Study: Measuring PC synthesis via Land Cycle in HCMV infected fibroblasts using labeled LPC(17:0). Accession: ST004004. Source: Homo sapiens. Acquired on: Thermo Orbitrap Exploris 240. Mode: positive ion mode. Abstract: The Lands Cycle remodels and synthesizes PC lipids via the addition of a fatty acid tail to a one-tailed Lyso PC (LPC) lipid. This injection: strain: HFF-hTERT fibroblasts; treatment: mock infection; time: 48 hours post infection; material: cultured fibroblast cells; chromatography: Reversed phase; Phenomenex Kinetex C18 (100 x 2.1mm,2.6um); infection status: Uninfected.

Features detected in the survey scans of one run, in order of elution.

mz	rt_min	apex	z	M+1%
483.272	17.85	4.2e5	-	-
210.121	17.85	1.3e5	-	-
415.152	17.85	1.1e5	-	-
527.320	17.85	8.6e4	-	-
904.832	17.85	7.3e4	-	-
503.414	17.85	7.0e4	-	-
423.220	17.85	5.6e4	-	-
478.316	17.86	6.2e5	1	30
464.373	17.86	1.2e5	-	-
548.394	17.86	5.8e4	-	-
757.355	17.86	5.2e4	-	-
600.520	17.87	3.4e5	-	-
450.358	17.87	2.9e5	-	-
550.353	17.87	2.2e5	-	-
479.392	17.87	2.0e5	-	-
629.554	17.87	1.8e5	1	28
685.616	17.87	1.4e5	-	-
258.270	17.87	9.8e4	-	-
741.679	17.87	6.0e4	-	-
713.648	17.89	9.3e4	-	-
728.667	17.89	8.4e4	-	-
786.493	17.89	5.7e4	-	-
979.851	17.89	5.3e4	-	-
461.290	17.90	5.2e4	-	-
484.269	17.92	6.1e5	-	-
490.316	17.92	6.7e4	-	-
394.178	17.92	5.8e4	-	-
398.363	17.93	2.7e5	-	-
657.585	17.93	1.7e5	-	-
601.523	17.93	1.3e5	-	-
488.337	17.93	9.1e4	-	-
804.504	17.93	6.0e4	-	-
988.924	17.94	7.5e4	-	-
427.173	17.96	3.1e5	-	-
312.326	17.96	6.6e4	-	-
574.316	17.97	7.1e4	-	-
448.269	18.00	1.2e5	-	-
412.189	18.00	6.6e4	-	-
302.305	18.01	7.4e4	-	-
280.162	18.02	5.0e4	-	-
